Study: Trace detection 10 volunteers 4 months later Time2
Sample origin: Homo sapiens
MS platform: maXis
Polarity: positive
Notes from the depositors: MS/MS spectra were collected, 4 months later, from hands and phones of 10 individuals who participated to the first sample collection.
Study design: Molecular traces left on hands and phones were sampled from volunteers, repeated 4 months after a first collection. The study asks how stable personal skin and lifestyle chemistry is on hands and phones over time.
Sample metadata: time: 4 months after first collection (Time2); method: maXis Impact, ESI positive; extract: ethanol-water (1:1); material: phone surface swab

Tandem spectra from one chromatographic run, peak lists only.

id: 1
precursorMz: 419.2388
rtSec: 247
mass: [157.085, 167.069, 173.066, 179.117, 183.105, 189.118, 201.106, 209.087, 213.112, 227.128, 231.121, 245.138, 246.137, 269.070, 286.130, 296.091, 337.115, 383.206, 401.219, 402.217, 417.221, 419.242]
relInt: [19, 22, 14, 14, 17, 21, 19, 14, 31, 97, 61, 100, 18, 16, 20, 14, 15, 37, 74, 28, 22, 51]

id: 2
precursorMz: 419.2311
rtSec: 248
mass: [107.088, 111.083, 125.097, 129.056, 139.076, 139.117, 171.098, 175.101, 189.112, 201.113, 213.112, 219.117, 227.127, 227.169, 231.122, 232.124, 245.140, 263.187, 298.197, 383.203, 401.219, 402.224]
relInt: [12, 17, 19, 32, 16, 10, 20, 13, 18, 15, 43, 10, 21, 11, 31, 27, 100, 20, 12, 37, 79, 20]

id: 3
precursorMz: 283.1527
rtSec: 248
mass: [91.061, 105.077, 113.137, 117.089, 121.101, 143.098, 149.109, 170.097, 171.140, 184.094, 187.107, 221.156, 252.134, 253.074, 253.102, 254.113, 261.141, 264.108, 265.056, 265.099, 269.145, 283.153]
relInt: [21, 19, 17, 27, 21, 18, 22, 15, 17, 21, 16, 18, 16, 16, 19, 19, 27, 27, 21, 17, 17, 100]

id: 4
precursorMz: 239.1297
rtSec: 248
mass: [85.065, 105.035, 106.034, 117.091, 118.093, 125.093, 141.091, 149.039, 151.153, 163.075, 164.076, 175.115, 181.085, 198.123, 199.994, 209.153, 218.100, 221.182, 227.109, 227.139, 229.096, 239.129]
relInt: [10, 43, 18, 9, 10, 13, 8, 12, 13, 100, 10, 8, 11, 11, 13, 14, 14, 10, 11, 14, 10, 12]

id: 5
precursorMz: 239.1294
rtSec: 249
mass: [92.974, 98.984, 104.914, 105.034, 106.042, 117.091, 118.096, 123.047, 125.095, 129.084, 147.027, 149.054, 149.095, 163.076, 164.079, 184.087, 203.065, 206.071, 225.074, 229.111, 231.106, 239.129]
relInt: [7, 6, 7, 47, 7, 31, 7, 7, 6, 8, 7, 8, 9, 100, 17, 6, 8, 7, 7, 7, 7, 15]

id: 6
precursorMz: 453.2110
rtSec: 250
mass: [149.100, 161.063, 215.139, 223.102, 245.140, 263.123, 265.170, 278.186, 280.161, 287.090, 291.173, 322.125, 334.952, 344.190, 401.259, 405.685, 407.193, 434.375, 451.150, 451.221, 451.267, 453.209]
relInt: [19, 19, 19, 18, 20, 19, 18, 17, 18, 19, 17, 17, 17, 19, 19, 24, 20, 19, 18, 44, 53, 100]

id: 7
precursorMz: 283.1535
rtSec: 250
mass: [81.071, 93.070, 94.075, 125.062, 157.067, 163.072, 167.092, 169.105, 184.076, 189.127, 194.102, 197.036, 218.112, 223.096, 235.084, 243.240, 253.080, 261.128, 261.241, 265.182, 275.144, 283.152]
relInt: [41, 49, 40, 52, 42, 53, 50, 54, 48, 41, 55, 47, 39, 66, 52, 64, 47, 64, 56, 47, 47, 100]

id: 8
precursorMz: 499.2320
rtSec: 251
mass: [162.063, 168.107, 171.096, 191.141, 200.092, 227.127, 229.108, 233.211, 261.003, 261.112, 261.146, 262.114, 281.084, 337.123, 345.236, 371.130, 387.204, 451.144, 479.320, 485.667, 487.116, 493.399]
relInt: [13, 13, 14, 12, 12, 12, 12, 12, 14, 100, 17, 30, 12, 13, 14, 13, 12, 13, 15, 13, 16, 13]

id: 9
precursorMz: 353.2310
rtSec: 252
mass: [125.095, 153.053, 170.121, 187.115, 196.126, 200.210, 203.042, 210.119, 229.072, 239.190, 255.092, 261.212, 278.016, 306.119, 326.149, 333.195, 333.678, 334.104, 335.221, 351.169, 351.211, 353.229]
relInt: [3, 3, 4, 4, 3, 4, 3, 4, 4, 8, 4, 4, 4, 5, 4, 3, 4, 4, 3, 11, 28, 100]

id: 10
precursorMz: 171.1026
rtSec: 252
mass: [83.049, 85.063, 95.050, 99.042, 101.028, 102.029, 107.086, 115.042, 125.101, 130.006, 153.090, 154.098, 165.020, 171.104]
relInt: [18, 17, 20, 19, 17, 19, 17, 13, 41, 18, 9, 17, 16, 100]

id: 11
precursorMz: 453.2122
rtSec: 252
mass: [156.074, 167.074, 197.139, 209.077, 221.144, 225.071, 225.110, 241.109, 267.154, 285.103, 290.138, 303.122, 336.180, 349.144, 351.226, 353.157, 353.194, 363.255, 433.229, 434.245, 451.269, 453.209]
relInt: [6, 7, 8, 10, 7, 7, 7, 7, 7, 7, 7, 7, 6, 8, 7, 7, 7, 7, 8, 9, 34, 100]

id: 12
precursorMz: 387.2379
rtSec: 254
mass: [91.053, 125.094, 131.000, 141.096, 141.124, 151.072, 167.069, 185.117, 237.096, 245.132, 272.187, 301.108, 319.277, 326.346, 335.191, 369.196, 370.249, 371.216, 385.139, 385.218, 385.311, 387.236]
relInt: [37, 32, 30, 30, 33, 31, 31, 32, 32, 29, 34, 32, 35, 35, 31, 49, 30, 33, 33, 38, 30, 100]

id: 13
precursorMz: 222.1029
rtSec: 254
mass: [99.075, 109.064, 131.000, 133.106, 137.031, 139.961, 144.105, 146.061, 158.059, 161.056, 171.122, 176.995, 178.997, 183.024, 189.050, 196.081, 199.069, 207.035, 209.061, 213.090, 214.023, 222.101]
relInt: [49, 45, 65, 37, 59, 36, 56, 35, 55, 65, 48, 49, 55, 54, 38, 59, 38, 48, 64, 53, 31, 100]

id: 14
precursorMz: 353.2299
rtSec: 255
mass: [105.030, 127.100, 129.059, 131.085, 132.994, 149.019, 203.082, 237.047, 265.060, 268.095, 268.189, 280.141, 292.159, 320.131, 323.172, 331.055, 343.703, 344.123, 351.168, 351.206, 351.263, 353.231]
relInt: [11, 11, 17, 13, 13, 12, 13, 13, 13, 12, 11, 20, 11, 13, 12, 13, 18, 13, 23, 34, 12, 100]

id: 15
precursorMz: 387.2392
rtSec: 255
mass: [97.105, 125.102, 143.110, 153.092, 161.061, 163.144, 170.048, 191.145, 203.076, 211.112, 213.040, 213.108, 227.132, 235.114, 267.099, 277.088, 312.205, 347.206, 349.204, 360.219, 371.168, 387.237]
relInt: [79, 66, 59, 59, 72, 61, 57, 78, 65, 68, 71, 56, 94, 67, 65, 70, 59, 60, 87, 77, 59, 100]

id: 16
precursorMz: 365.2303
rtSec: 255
mass: [81.067, 113.065, 121.064, 165.091, 167.079, 173.158, 181.077, 196.062, 198.065, 220.987, 239.064, 249.097, 253.106, 279.109, 289.176, 306.168, 307.202, 315.112, 322.118, 343.135, 363.224, 365.232]
relInt: [20, 17, 29, 17, 21, 18, 21, 16, 16, 16, 19, 23, 16, 18, 16, 18, 23, 16, 21, 18, 21, 100]

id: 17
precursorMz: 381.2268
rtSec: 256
mass: [123.042, 131.086, 147.041, 179.112, 193.122, 213.135, 223.060, 252.138, 252.176, 267.158, 275.206, 296.087, 304.037, 314.113, 335.090, 335.196, 359.144, 364.213, 379.158, 379.208, 379.251, 381.223]
relInt: [17, 23, 20, 17, 19, 19, 21, 21, 18, 18, 19, 20, 18, 18, 18, 21, 17, 19, 22, 34, 30, 100]

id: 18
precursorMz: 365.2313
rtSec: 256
mass: [99.048, 99.079, 125.106, 129.046, 135.081, 157.085, 167.068, 213.159, 226.057, 235.209, 249.113, 250.126, 251.127, 272.174, 319.967, 328.154, 349.177, 349.204, 363.167, 363.219, 363.249, 365.232]
relInt: [15, 15, 16, 18, 16, 16, 31, 19, 16, 15, 18, 22, 17, 19, 18, 20, 16, 17, 16, 22, 21, 100]

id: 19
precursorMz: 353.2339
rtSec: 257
mass: [113.057, 121.068, 123.122, 149.097, 155.034, 161.058, 175.078, 196.073, 201.062, 205.083, 221.118, 223.114, 267.112, 278.079, 285.109, 293.088, 293.126, 304.152, 317.186, 335.145, 351.215, 353.233]
relInt: [19, 19, 18, 23, 20, 18, 24, 19, 24, 20, 18, 20, 19, 21, 18, 20, 23, 21, 22, 21, 100, 81]

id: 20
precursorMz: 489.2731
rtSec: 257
mass: [99.045, 128.109, 166.108, 174.068, 209.125, 220.071, 221.049, 227.124, 233.111, 245.137, 261.112, 261.135, 264.097, 283.117, 283.141, 289.092, 308.149, 344.197, 361.198, 411.219, 454.249, 472.253]
relInt: [70, 69, 78, 80, 100, 74, 71, 71, 74, 64, 73, 69, 72, 67, 74, 67, 73, 70, 67, 67, 66, 67]

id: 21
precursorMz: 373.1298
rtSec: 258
mass: [85.039, 125.062, 135.079, 136.052, 193.127, 205.086, 217.140, 255.216, 259.135, 270.054, 271.042, 282.049, 294.094, 315.087, 339.223, 343.079, 344.082, 353.157, 355.142, 355.209, 358.111, 373.128]
relInt: [13, 11, 11, 12, 12, 12, 13, 13, 11, 14, 13, 16, 12, 14, 12, 53, 14, 11, 11, 15, 13, 100]

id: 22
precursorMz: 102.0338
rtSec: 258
mass: [79.019, 82.020, 88.023, 91.030]
relInt: [57, 18, 100, 19]

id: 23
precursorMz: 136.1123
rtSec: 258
mass: [79.016, 124.056, 136.112]
relInt: [25, 26, 100]

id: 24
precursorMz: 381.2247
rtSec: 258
mass: [114.088, 123.045, 153.090, 167.097, 171.051, 205.140, 265.136, 266.143, 267.131, 281.178, 301.084, 323.174, 339.682, 345.198, 361.247, 365.181, 366.239, 378.729, 379.147, 379.180, 379.211, 379.236]
relInt: [49, 51, 56, 50, 61, 60, 55, 50, 50, 69, 57, 51, 63, 51, 52, 59, 52, 50, 62, 55, 100, 50]

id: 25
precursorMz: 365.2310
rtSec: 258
mass: [107.086, 134.107, 151.106, 167.070, 179.106, 213.089, 219.063, 221.147, 227.127, 250.097, 261.115, 266.133, 277.131, 278.119, 286.176, 297.174, 305.169, 346.105, 348.189, 363.212, 363.257, 365.227]
relInt: [28, 31, 31, 69, 29, 30, 36, 30, 38, 32, 29, 29, 35, 29, 31, 30, 32, 34, 29, 100, 32, 77]

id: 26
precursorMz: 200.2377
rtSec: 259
mass: [95.085, 109.101, 135.076, 138.974, 139.110, 141.065, 142.967, 146.964, 153.090, 155.145, 160.004, 165.127, 166.059, 169.074, 170.056, 170.077, 176.979, 177.971, 181.087, 181.978, 183.105, 200.238]
relInt: [14, 10, 7, 8, 8, 10, 7, 6, 9, 8, 8, 10, 10, 9, 13, 11, 20, 10, 11, 8, 10, 100]

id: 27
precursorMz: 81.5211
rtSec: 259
mass: [79.017, 79.106, 79.165, 79.186]
relInt: [100, 20, 11, 13]

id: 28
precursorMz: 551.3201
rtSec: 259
mass: [153.053, 249.095, 250.138, 251.121, 260.094, 279.076, 305.145, 310.168, 325.103, 335.236, 341.173, 349.166, 380.808, 435.226, 477.160, 516.309, 533.346, 535.305, 548.306, 549.300, 549.338, 551.315]
relInt: [30, 32, 25, 30, 25, 33, 28, 25, 35, 28, 26, 28, 25, 25, 25, 25, 27, 27, 33, 100, 62, 69]

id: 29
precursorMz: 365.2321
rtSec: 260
mass: [99.044, 109.103, 123.078, 138.053, 166.098, 167.073, 192.100, 245.146, 258.130, 267.121, 282.063, 300.946, 307.186, 308.205, 322.232, 327.058, 327.206, 340.114, 361.194, 363.170, 363.213, 365.236]
relInt: [32, 33, 42, 36, 43, 44, 42, 35, 36, 37, 33, 35, 66, 37, 40, 36, 41, 38, 35, 34, 86, 100]

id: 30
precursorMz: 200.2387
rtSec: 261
mass: [97.102, 107.088, 111.028, 115.955, 125.091, 135.074, 140.954, 153.090, 155.205, 158.959, 161.000, 163.149, 165.970, 166.070, 168.102, 171.135, 176.968, 179.040, 181.155, 186.071, 190.080, 200.237]
relInt: [11, 16, 8, 10, 11, 9, 10, 11, 9, 9, 10, 9, 8, 11, 18, 8, 8, 10, 10, 15, 10, 100]

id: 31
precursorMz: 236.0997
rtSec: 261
mass: [97.104, 125.101, 132.086, 134.097, 152.944, 154.947, 155.004, 157.102, 166.093, 172.102, 189.129, 194.069, 206.079, 207.146, 208.920, 209.027, 209.047, 219.101, 224.125, 225.092, 227.057, 236.096]
relInt: [15, 13, 13, 11, 13, 13, 13, 11, 12, 11, 12, 13, 19, 13, 11, 14, 11, 15, 14, 16, 26, 100]

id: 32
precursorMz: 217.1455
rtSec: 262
mass: [83.087, 97.101, 107.088, 111.081, 120.082, 125.096, 126.096, 127.102, 128.051, 135.080, 143.120, 153.091, 154.090, 171.101, 171.138, 174.962, 189.122, 190.115, 199.133, 200.138, 201.138, 217.145]
relInt: [3, 15, 9, 5, 3, 48, 3, 3, 4, 9, 3, 19, 3, 12, 9, 3, 3, 3, 36, 9, 4, 100]

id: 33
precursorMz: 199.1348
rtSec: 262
mass: [93.068, 97.102, 98.893, 99.044, 99.085, 107.087, 109.105, 117.072, 125.097, 126.095, 126.981, 129.134, 135.080, 143.106, 153.085, 153.107, 171.138, 174.969, 187.085, 199.134]
relInt: [13, 35, 16, 21, 9, 54, 18, 18, 100, 17, 11, 17, 45, 20, 20, 16, 50, 15, 25, 48]

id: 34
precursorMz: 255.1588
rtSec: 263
mass: [109.030, 111.116, 125.060, 125.100, 137.094, 139.985, 153.090, 157.085, 173.132, 191.108, 209.046, 218.059, 227.059, 229.117, 236.101, 236.229, 237.148, 239.172, 242.139, 245.074, 245.104, 255.159]
relInt: [36, 35, 46, 45, 76, 37, 35, 60, 40, 46, 35, 37, 70, 35, 100, 32, 43, 56, 40, 51, 79, 35]

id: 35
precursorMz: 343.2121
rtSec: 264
mass: [98.986, 105.069, 125.100, 149.134, 153.091, 155.113, 163.077, 187.118, 190.097, 227.064, 236.106, 252.116, 263.100, 279.192, 287.089, 291.109, 292.115, 321.109, 326.231, 328.258, 336.140, 343.209]
relInt: [25, 32, 24, 25, 25, 24, 53, 25, 27, 25, 29, 23, 24, 30, 28, 23, 30, 28, 24, 24, 31, 100]

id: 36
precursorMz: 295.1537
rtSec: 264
mass: [85.067, 96.064, 99.042, 109.064, 111.085, 125.057, 125.097, 163.149, 171.114, 173.140, 187.077, 199.105, 207.141, 215.160, 241.192, 245.077, 266.127, 273.114, 278.156, 293.136, 293.160, 295.152]
relInt: [14, 14, 18, 16, 13, 19, 13, 13, 15, 14, 17, 15, 16, 17, 14, 16, 22, 21, 15, 15, 28, 100]

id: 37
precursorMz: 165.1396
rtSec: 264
mass: [82.068, 84.960, 109.093, 111.116, 121.103, 123.078, 138.044, 138.129, 139.145, 141.004, 141.072, 154.051, 155.031, 163.067, 165.139]
relInt: [32, 30, 39, 90, 26, 23, 11, 60, 26, 27, 31, 39, 31, 25, 100]

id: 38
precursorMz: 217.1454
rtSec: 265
mass: [93.072, 97.102, 107.088, 113.099, 125.098, 129.974, 134.989, 135.082, 139.002, 142.072, 153.092, 156.061, 171.109, 171.140, 186.093, 189.130, 191.006, 197.013, 199.136, 200.135, 212.152, 217.145]
relInt: [17, 60, 17, 18, 29, 18, 14, 19, 14, 23, 14, 18, 14, 16, 24, 14, 14, 14, 52, 14, 15, 100]

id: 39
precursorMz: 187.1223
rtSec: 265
mass: [84.086, 101.934, 106.898, 109.068, 118.962, 129.965, 145.107, 145.956, 145.976, 153.092, 163.121, 163.877, 163.941, 163.961, 165.066, 169.156, 179.074, 182.978, 187.121]
relInt: [12, 4, 6, 16, 6, 14, 13, 15, 17, 11, 11, 16, 15, 12, 15, 14, 16, 12, 100]

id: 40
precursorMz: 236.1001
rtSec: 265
mass: [83.085, 86.098, 92.949, 97.101, 98.103, 103.960, 118.106, 142.048, 159.112, 160.050, 171.033, 172.133, 175.073, 194.155, 201.127, 205.082, 209.048, 218.068, 220.902, 227.060, 234.075, 236.103]
relInt: [9, 11, 12, 10, 9, 9, 11, 11, 12, 11, 12, 11, 11, 12, 10, 9, 21, 10, 10, 36, 11, 100]

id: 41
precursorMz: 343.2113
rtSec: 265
mass: [97.067, 121.101, 155.107, 159.124, 163.078, 167.102, 181.050, 188.091, 227.073, 261.189, 268.123, 273.097, 284.109, 297.064, 303.181, 307.207, 320.174, 323.072, 324.218, 341.209, 341.257, 343.210]
relInt: [54, 38, 44, 60, 44, 48, 48, 41, 48, 40, 41, 53, 72, 45, 38, 38, 50, 46, 50, 40, 43, 100]

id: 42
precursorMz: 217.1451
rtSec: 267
mass: [93.068, 99.085, 101.062, 107.086, 125.094, 125.107, 135.081, 161.068, 163.077, 170.066, 171.062, 174.071, 181.158, 186.049, 187.036, 188.080, 190.116, 199.137, 207.100, 208.831, 213.060, 217.141]
relInt: [45, 36, 43, 43, 52, 36, 32, 45, 34, 45, 42, 44, 32, 47, 32, 38, 37, 46, 37, 46, 34, 100]

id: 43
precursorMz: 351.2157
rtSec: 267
mass: [99.077, 137.099, 179.106, 191.111, 193.083, 208.141, 211.138, 221.060, 223.129, 227.065, 228.142, 251.162, 252.121, 294.060, 304.228, 315.102, 320.210, 332.120, 349.158, 349.196, 349.248, 351.213]
relInt: [8, 8, 10, 10, 13, 10, 8, 11, 10, 10, 10, 9, 11, 8, 11, 8, 9, 10, 11, 15, 8, 100]

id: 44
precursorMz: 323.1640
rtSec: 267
mass: [93.072, 113.061, 132.089, 141.056, 153.087, 161.121, 162.093, 165.117, 167.089, 170.100, 174.063, 181.016, 218.865, 226.081, 245.205, 277.184, 289.176, 295.136, 303.208, 314.180, 321.286, 323.164]
relInt: [38, 39, 41, 40, 34, 39, 36, 43, 38, 36, 39, 41, 33, 39, 30, 30, 38, 39, 32, 36, 34, 100]

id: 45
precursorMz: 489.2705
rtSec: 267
mass: [125.059, 125.094, 127.104, 150.057, 163.113, 187.112, 191.104, 209.120, 217.119, 227.126, 227.164, 245.139, 279.162, 335.179, 341.143, 453.247, 469.302, 471.265, 472.256, 487.242, 487.253, 487.306]
relInt: [21, 18, 19, 18, 19, 22, 34, 18, 19, 52, 21, 100, 26, 26, 23, 28, 21, 49, 20, 34, 38, 26]

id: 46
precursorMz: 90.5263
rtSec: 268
mass: [79.017, 79.519, 88.025, 90.526]
relInt: [37, 44, 100, 86]

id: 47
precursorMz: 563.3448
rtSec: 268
mass: [95.050, 137.061, 177.114, 181.050, 192.108, 235.132, 241.016, 249.144, 277.207, 292.128, 323.188, 371.237, 385.135, 421.256, 447.276, 505.343, 515.239, 520.216, 547.303, 548.288, 561.329, 563.340]
relInt: [10, 10, 10, 9, 9, 15, 9, 9, 10, 10, 9, 14, 9, 9, 11, 16, 9, 9, 11, 9, 21, 100]

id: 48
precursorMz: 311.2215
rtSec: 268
mass: [99.081, 109.101, 133.067, 141.171, 147.116, 153.094, 156.181, 175.112, 180.989, 207.140, 211.163, 237.145, 238.148, 243.115, 248.084, 250.097, 252.052, 275.209, 287.166, 288.912, 293.207, 311.219]
relInt: [32, 30, 35, 34, 29, 29, 28, 28, 37, 27, 35, 27, 33, 63, 30, 34, 39, 27, 29, 29, 37, 100]

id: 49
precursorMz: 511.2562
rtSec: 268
mass: [128.075, 135.076, 150.078, 176.088, 183.097, 205.069, 211.072, 215.124, 242.055, 267.128, 323.152, 323.841, 351.179, 394.174, 403.259, 410.190, 412.713, 421.239, 478.217, 481.164, 509.306, 511.253]
relInt: [25, 23, 29, 23, 25, 23, 23, 24, 28, 32, 30, 28, 29, 23, 23, 30, 28, 23, 23, 28, 41, 100]

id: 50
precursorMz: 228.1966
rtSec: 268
mass: [81.073, 90.979, 95.087, 109.976, 115.076, 121.101, 125.093, 129.977, 147.111, 149.061, 149.134, 175.147, 184.111, 185.052, 186.992, 187.128, 193.159, 204.027, 204.964, 209.081, 209.153, 211.126]
relInt: [38, 49, 39, 37, 48, 38, 44, 38, 36, 40, 58, 48, 51, 42, 42, 39, 100, 49, 43, 55, 48, 63]

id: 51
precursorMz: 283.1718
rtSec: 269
mass: [95.089, 97.059, 107.048, 107.084, 108.052, 139.042, 147.082, 147.116, 153.117, 155.185, 173.074, 189.128, 202.900, 237.102, 253.080, 261.057, 264.138, 265.102, 265.176, 271.124, 274.147, 283.173]
relInt: [18, 22, 100, 20, 20, 19, 16, 22, 21, 19, 16, 34, 16, 18, 21, 19, 19, 21, 17, 18, 24, 49]

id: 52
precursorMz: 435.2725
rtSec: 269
mass: [125.095, 153.092, 171.106, 191.111, 209.084, 227.128, 242.049, 246.145, 251.080, 302.761, 338.242, 363.210, 397.225, 411.195, 415.234, 417.259, 419.159, 420.260, 433.170, 433.218, 433.259, 435.271]
relInt: [9, 9, 8, 8, 8, 22, 9, 10, 8, 9, 9, 9, 8, 9, 19, 10, 9, 8, 9, 11, 36, 100]

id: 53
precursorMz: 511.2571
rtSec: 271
mass: [93.074, 131.086, 139.044, 151.080, 179.029, 196.132, 221.115, 228.067, 251.137, 253.236, 267.157, 309.174, 320.185, 361.270, 364.212, 407.250, 439.312, 439.341, 449.123, 475.308, 490.160, 503.829]
relInt: [56, 61, 57, 59, 58, 58, 61, 69, 74, 78, 100, 58, 56, 61, 73, 57, 58, 63, 58, 71, 68, 57]

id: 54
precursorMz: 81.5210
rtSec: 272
mass: [79.017]
relInt: [100]

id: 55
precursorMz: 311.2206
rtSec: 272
mass: [81.073, 95.087, 141.091, 157.122, 179.104, 201.178, 208.989, 219.131, 234.160, 237.105, 253.112, 258.114, 276.112, 277.171, 289.116, 291.180, 295.189, 295.220, 299.164, 309.129, 309.237, 311.222]
relInt: [46, 48, 53, 52, 45, 42, 47, 45, 41, 41, 43, 59, 45, 55, 59, 43, 42, 44, 42, 55, 43, 100]

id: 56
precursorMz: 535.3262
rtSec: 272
mass: [155.068, 173.093, 175.118, 218.086, 225.050, 225.109, 241.084, 279.133, 283.114, 287.166, 303.163, 305.135, 317.193, 323.172, 375.179, 433.250, 461.216, 499.297, 518.248, 519.317, 532.292, 533.304]
relInt: [26, 21, 25, 28, 23, 25, 21, 23, 23, 28, 23, 25, 29, 25, 22, 25, 24, 22, 26, 27, 23, 100]

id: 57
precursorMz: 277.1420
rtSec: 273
mass: [113.099, 137.093, 150.947, 176.009, 179.098, 188.055, 205.095, 209.116, 215.960, 216.982, 223.033, 223.167, 231.094, 235.985, 236.061, 244.053, 256.103, 258.203, 260.113, 260.164, 264.137, 277.143]
relInt: [16, 18, 13, 18, 13, 13, 15, 16, 17, 16, 17, 14, 10, 16, 11, 13, 29, 15, 17, 16, 16, 100]

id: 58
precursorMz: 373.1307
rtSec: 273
mass: [137.061, 196.985, 199.058, 203.175, 247.025, 257.149, 279.236, 299.102, 311.087, 315.080, 317.101, 329.100, 339.077, 343.080, 343.168, 354.137, 355.119, 357.272, 358.095, 366.174, 371.238, 373.130]
relInt: [17, 24, 22, 17, 23, 18, 18, 18, 18, 17, 19, 38, 16, 32, 20, 20, 19, 21, 23, 25, 48, 100]

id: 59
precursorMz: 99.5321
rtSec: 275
mass: [98.957, 99.040, 99.058, 99.947]
relInt: [68, 89, 90, 100]

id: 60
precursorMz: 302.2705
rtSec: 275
mass: [77.937, 101.058, 119.085, 137.053, 165.127, 181.069, 200.202, 220.136, 224.236, 233.117, 235.148, 236.234, 243.053, 245.087, 266.075, 266.246, 267.248, 273.101, 279.126, 281.141, 283.172, 302.273]
relInt: [32, 33, 36, 66, 35, 42, 40, 46, 35, 33, 31, 40, 31, 34, 33, 99, 100, 34, 31, 44, 34, 59]

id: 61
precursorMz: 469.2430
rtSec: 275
mass: [114.064, 133.101, 171.096, 181.128, 189.121, 233.153, 267.115, 281.132, 295.109, 295.153, 296.139, 327.055, 339.159, 341.121, 373.196, 374.697, 375.209, 386.296, 413.138, 467.213, 467.294, 469.244]
relInt: [11, 9, 9, 9, 9, 9, 15, 10, 9, 9, 9, 9, 9, 12, 9, 12, 9, 10, 9, 23, 25, 100]

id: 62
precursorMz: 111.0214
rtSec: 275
mass: [79.018, 79.998, 87.003, 88.005, 88.024, 88.929, 89.005, 89.023, 91.025, 97.010, 97.030, 98.959, 99.010, 102.101, 103.883, 109.019, 109.033]
relInt: [82, 85, 83, 67, 81, 18, 100, 52, 72, 71, 90, 40, 65, 10, 20, 71, 64]

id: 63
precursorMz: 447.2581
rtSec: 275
mass: [97.100, 99.048, 123.049, 123.113, 133.064, 135.083, 149.056, 223.081, 231.122, 241.148, 245.138, 259.157, 291.145, 297.136, 389.231, 399.237, 409.238, 411.243, 429.248, 431.235, 445.216, 445.261]
relInt: [33, 28, 36, 33, 73, 31, 28, 32, 28, 35, 63, 47, 30, 30, 35, 28, 29, 50, 100, 28, 72, 41]
